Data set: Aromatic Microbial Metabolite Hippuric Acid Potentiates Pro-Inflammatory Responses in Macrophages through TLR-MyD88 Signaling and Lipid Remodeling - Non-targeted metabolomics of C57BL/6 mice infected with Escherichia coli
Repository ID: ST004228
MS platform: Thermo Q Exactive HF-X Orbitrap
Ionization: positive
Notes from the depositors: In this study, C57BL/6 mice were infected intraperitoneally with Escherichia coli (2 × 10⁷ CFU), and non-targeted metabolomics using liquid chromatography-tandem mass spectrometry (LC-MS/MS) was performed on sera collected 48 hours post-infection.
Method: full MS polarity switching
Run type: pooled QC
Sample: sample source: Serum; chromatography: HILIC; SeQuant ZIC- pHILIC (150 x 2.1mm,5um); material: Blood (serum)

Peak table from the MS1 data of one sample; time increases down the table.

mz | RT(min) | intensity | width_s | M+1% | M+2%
447.1821 | 4.58 | 4.9e5 | 15 | - | -
442.2268 | 4.58 | 4.1e5 | 15 | - | -
111.0669 | 4.58 | 3.9e5 | 85 | - | -
161.0925 | 4.58 | 3.7e5 | 17 | - | -
402.1411 | 4.58 | 3.5e5 | 20 | - | -
194.1180 | 4.60 | 8.0e5 | 111 | - | -
262.1338 | 4.60 | 5.7e5 | 17 | - | -
251.1288 | 4.60 | 5.0e5 | 22 | - | -
266.1411 | 4.60 | 3.2e5 | 22 | - | -
319.0966 | 4.60 | 2.8e5 | 13 | - | -
88.0760 | 4.62 | 4.1e6 | 19 | - | -
239.1065 | 4.62 | 2.0e6 | 30 | - | -
137.0845 | 4.64 | 7.2e5 | 10 | - | -
166.0728 | 4.66 | 5.5e6 | 13 | 7 | -
130.0866 | 4.66 | 1.0e6 | 15 | - | -
312.1828 | 4.66 | 5.3e5 | 27 | - | -
518.3231 | 4.66 | 5.1e5 | 26 | - | -
266.1238 | 4.66 | 3.9e5 | 10 | - | -
173.0673 | 4.67 | 3.7e5 | 20 | - | -
130.0502 | 4.69 | 5.7e6 | 10 | 4 | -
197.1137 | 4.69 | 3.4e6 | 7 | 5 | -
118.0866 | 4.69 | 3.1e6 | 39 | - | -
61.0392 | 4.69 | 4.7e5 | 3 | - | -
84.0447 | 4.69 | 4.7e5 | 12 | - | -
85.0286 | 4.69 | 3.3e5 | 35 | - | -
61.0396 | 4.71 | 2.9e6 | 4 | - | -
190.0826 | 4.71 | 1.0e6 | 10 | - | -
113.0348 | 4.71 | 6.7e5 | 20 | - | -
205.0995 | 4.71 | 3.3e5 | 8 | - | -
187.1082 | 4.71 | 2.8e5 | 20 | - | -
168.1234 | 4.73 | 6.3e6 | 12 | - | -
342.2028 | 4.73 | 3.3e5 | 86 | - | -
62.0369 | 4.75 | 1.4e6 | 7 | - | -
195.1232 | 4.77 | 6.8e6 | 7 | - | -
229.1552 | 4.77 | 5.1e6 | 35 | - | -
104.1073 | 4.77 | 2.7e6 | 42 | 7 | -
76.0759 | 4.77 | 1.8e6 | 6 | - | -
325.1543 | 4.86 | 4.9e5 | 17 | - | -
62.0369 | 4.88 | 2.9e6 | 9 | - | -
121.0611 | 4.88 | 3.3e5 | 17 | - | -
137.0461 | 4.90 | 3.7e6 | 6 | - | -
122.0693 | 4.90 | 2.8e6 | 22 | - | -
230.1585 | 4.90 | 6.4e5 | 40 | - | -
121.0651 | 4.90 | 3.9e5 | 6 | - | -
245.0772 | 4.90 | 2.9e5 | 19 | - | -
121.0804 | 4.90 | 2.8e5 | 26 | - | -
61.0436 | 4.96 | 1.7e6 | 7 | - | -
217.1050 | 4.97 | 9.7e5 | 11 | - | -
61.0422 | 4.97 | 7.5e5 | 11 | - | -
78.0664 | 4.97 | 6.9e5 | 21 | - | -
339.1416 | 4.97 | 3.6e5 | 21 | - | -
62.0433 | 4.99 | 5.2e6 | 16 | - | -
226.0827 | 4.99 | 2.4e6 | 21 | 10 | -
61.0441 | 4.99 | 1.7e6 | 4 | - | -
194.1179 | 4.99 | 4.4e5 | 7 | - | -
195.1232 | 5.01 | 5.3e6 | 6 | - | -
62.0369 | 5.01 | 3.2e6 | 16 | - | -
171.1132 | 5.03 | 4.4e6 | 11 | - | -
121.0697 | 5.03 | 1.2e6 | 15 | - | -
423.1834 | 5.03 | 5.6e5 | 63 | - | -
121.0630 | 5.03 | 4.9e5 | 7 | - | -
121.0761 | 5.05 | 3.8e5 | 24 | - | -
121.0617 | 5.07 | 4.8e5 | 10 | - | -
61.0457 | 5.07 | 3.1e5 | 11 | - | -
166.0869 | 5.09 | 6.5e6 | 8 | - | -
144.1023 | 5.09 | 3.8e6 | 10 | - | -
129.1048 | 5.09 | 2.8e5 | 6 | - | -
240.1095 | 5.11 | 1.2e6 | 20 | - | -
173.0789 | 5.11 | 7.0e5 | 25 | - | -
61.0440 | 5.12 | 1.0e6 | 5 | - | -
250.1051 | 5.14 | 6.3e5 | 16 | - | -
159.0281 | 5.16 | 5.4e5 | 20 | - | -
58.0655 | 5.16 | 3.3e5 | 11 | - | -
85.1335 | 5.18 | 9.2e5 | 5 | - | -
61.0441 | 5.18 | 8.6e5 | 5 | - | -
149.0237 | 5.20 | 6.0e6 | 6 | - | -
102.0665 | 5.22 | 6.1e6 | 6 | - | -
61.0437 | 5.22 | 7.2e5 | 14 | - | -
195.1232 | 5.26 | 7.1e6 | 15 | - | -
168.1234 | 5.26 | 7.0e6 | 10 | - | -
88.0760 | 5.26 | 5.5e6 | 17 | 5 | -
61.0362 | 5.26 | 7.5e5 | 14 | - | -
58.0655 | 5.26 | 4.6e5 | 5 | - | -
85.1259 | 5.26 | 2.9e5 | 18 | - | -
302.1252 | 5.29 | 1.6e6 | 15 | 19 | -
496.3406 | 5.29 | 5.3e5 | 5 | - | -
301.1399 | 5.31 | 3.3e5 | 18 | - | -
122.0814 | 5.33 | 1.4e6 | 16 | - | -
160.2010 | 5.33 | 1.1e6 | 17 | - | -
154.1078 | 5.33 | 4.5e5 | 27 | - | -
156.0772 | 5.33 | 3.5e5 | 33 | - | -
266.1520 | 5.33 | 3.4e5 | 10 | - | -
194.0850 | 5.35 | 4.8e6 | 10 | - | -
102.0665 | 5.35 | 4.7e6 | 15 | - | -
137.0812 | 5.35 | 1.6e6 | 30 | - | -
197.1136 | 5.35 | 4.1e5 | 26 | - | -
404.2185 | 5.37 | 9.5e5 | 27 | - | -
59.0733 | 5.37 | 4.1e5 | 18 | - | -
250.0514 | 5.37 | 3.9e5 | 61 | - | -
219.0980 | 5.37 | 3.7e5 | 37 | - | -
151.1445 | 5.37 | 3.2e5 | 18 | - | -
118.0865 | 5.39 | 3.8e6 | 6 | - | -
298.1149 | 5.39 | 6.6e5 | 17 | - | -
58.0655 | 5.39 | 5.6e5 | 9 | - | -
119.0707 | 5.39 | 2.8e5 | 24 | - | -
84.1262 | 5.41 | 8.3e5 | 25 | - | -
331.1656 | 5.41 | 8.2e5 | 17 | - | -
133.0862 | 5.41 | 6.0e5 | 66 | - | -
93.0702 | 5.41 | 4.2e5 | 23 | - | -
173.1653 | 5.41 | 3.0e5 | 25 | - | -
168.1234 | 5.42 | 7.2e6 | 15 | - | -
68.1297 | 5.42 | 1.1e6 | 23 | - | -
169.2574 | 5.42 | 1.1e6 | 17 | - | -
190.0867 | 5.42 | 3.6e5 | 24 | - | -
121.0778 | 5.42 | 3.2e5 | 17 | - | -
212.0989 | 5.44 | 8.0e5 | 14 | - | -
120.0836 | 5.44 | 8.0e5 | 12 | - | -
61.0436 | 5.44 | 7.4e5 | 8 | - | -
207.1133 | 5.44 | 4.3e5 | 25 | - | -
120.0908 | 5.44 | 3.4e5 | 20 | - | -
212.0592 | 5.44 | 2.9e5 | 17 | - | -
141.1138 | 5.46 | 5.9e6 | 17 | - | -
107.0494 | 5.46 | 2.2e6 | 24 | - | -
149.0601 | 5.46 | 1.8e6 | 26 | 15 | -
91.0545 | 5.46 | 1.7e6 | 10 | - | -
118.0655 | 5.46 | 1.7e6 | 20 | - | -
110.0716 | 5.46 | 8.8e5 | 44 | - | -
66.1156 | 5.46 | 7.1e5 | 26 | - | -
188.0686 | 5.46 | 4.4e5 | 17 | - | -
276.1810 | 5.46 | 4.3e5 | 19 | - | -
86.1294 | 5.46 | 4.3e5 | 21 | - | -
140.0797 | 5.46 | 2.9e5 | 12 | - | -
95.0858 | 5.46 | 2.9e5 | 57 | - | -
246.1340 | 5.46 | 2.8e5 | 24 | - | -
144.0812 | 5.48 | 9.4e5 | 24 | 16 | -
128.1016 | 5.48 | 8.4e5 | 21 | - | -
61.0361 | 5.48 | 7.3e5 | 16 | - | -
405.2218 | 5.48 | 3.6e5 | 18 | - | -
176.1094 | 5.48 | 3.3e5 | 16 | - | -
105.0338 | 5.48 | 2.7e5 | 36 | - | -
221.0926 | 5.50 | 4.8e5 | 23 | - | -
153.0663 | 5.50 | 4.5e5 | 20 | - | -
105.0700 | 5.50 | 3.3e5 | 7 | - | -
83.0494 | 5.50 | 3.0e5 | 21 | - | -
106.0865 | 5.50 | 2.9e5 | 21 | - | -
341.1928 | 5.50 | 2.9e5 | 12 | - | -
195.1232 | 5.52 | 7.1e6 | 23 | - | -
194.0850 | 5.52 | 6.6e6 | 14 | - | -
88.0760 | 5.52 | 4.5e6 | 9 | - | -
354.1663 | 5.52 | 2.0e6 | 21 | 21 | -
131.0495 | 5.52 | 1.8e6 | 21 | - | -
166.0827 | 5.52 | 1.7e6 | 16 | - | -
111.0814 | 5.52 | 1.4e6 | 18 | - | -
166.1032 | 5.52 | 6.1e5 | 6 | - | -
95.0494 | 5.52 | 3.7e5 | 23 | - | -
114.0729 | 5.52 | 2.9e5 | 19 | - | -
175.1106 | 5.54 | 2.7e6 | 21 | - | -
141.0662 | 5.54 | 2.3e6 | 45 | - | -
166.0899 | 5.54 | 2.0e6 | 18 | 16 | -
377.1745 | 5.54 | 9.6e5 | 18 | - | -
186.1129 | 5.56 | 3.0e5 | 21 | - | -
120.0708 | 5.56 | 2.9e5 | 8 | - | -
166.0755 | 5.57 | 3.4e5 | 20 | - | -
125.0713 | 5.57 | 2.9e5 | 29 | - | -
75.0555 | 5.57 | 2.9e5 | 56 | - | -
169.0848 | 5.57 | 2.8e5 | 14 | - | -
102.0665 | 5.61 | 4.3e6 | 24 | - | -
364.1937 | 5.61 | 4.1e5 | 23 | - | -
166.0994 | 5.61 | 3.0e5 | 21 | - | -
114.0665 | 5.63 | 4.8e6 | 17 | - | -
267.1344 | 5.63 | 3.2e5 | 25 | - | -
141.1138 | 5.65 | 6.2e6 | 14 | - | -
88.0760 | 5.65 | 4.8e6 | 12 | - | -
257.1500 | 5.65 | 3.4e5 | 14 | - | -
107.0858 | 5.65 | 3.3e5 | 52 | - | -
235.0808 | 5.65 | 2.8e5 | 15 | - | -
455.1892 | 5.67 | 4.1e5 | 11 | - | -
225.1319 | 5.69 | 2.8e5 | 24 | - | -
194.0850 | 5.71 | 4.5e6 | 5 | - | -
172.0972 | 5.71 | 7.1e5 | 37 | - | -
399.2511 | 5.71 | 3.6e5 | 41 | - | -
64.0161 | 5.71 | 2.7e5 | 18 | - | -
195.1232 | 5.72 | 6.2e6 | 10 | - | -
148.0608 | 5.72 | 4.5e5 | 50 | - | -
113.0478 | 5.72 | 3.4e5 | 11 | - | -
148.0971 | 5.72 | 3.4e5 | 25 | - | -
228.0983 | 5.74 | 4.8e6 | 17 | 11 | -
276.1017 | 5.74 | 5.5e5 | 19 | - | -
118.0916 | 5.76 | 6.0e5 | 5 | - | -
280.1629 | 5.78 | 6.1e5 | 107 | - | -
184.0643 | 5.78 | 3.1e5 | 18 | - | -
88.0759 | 5.80 | 4.5e6 | 57 | - | -
206.1276 | 5.80 | 1.3e6 | 8 | - | -
61.0362 | 5.80 | 6.5e5 | 20 | - | -
61.0438 | 5.80 | 4.5e5 | 11 | - | -
228.1963 | 5.80 | 3.3e5 | 37 | - | -
127.0756 | 5.80 | 3.1e5 | 11 | - | -
101.0712 | 5.80 | 3.0e5 | 30 | - | -
125.1076 | 5.80 | 2.9e5 | 12 | - | -
194.0850 | 5.82 | 3.9e6 | 7 | - | -
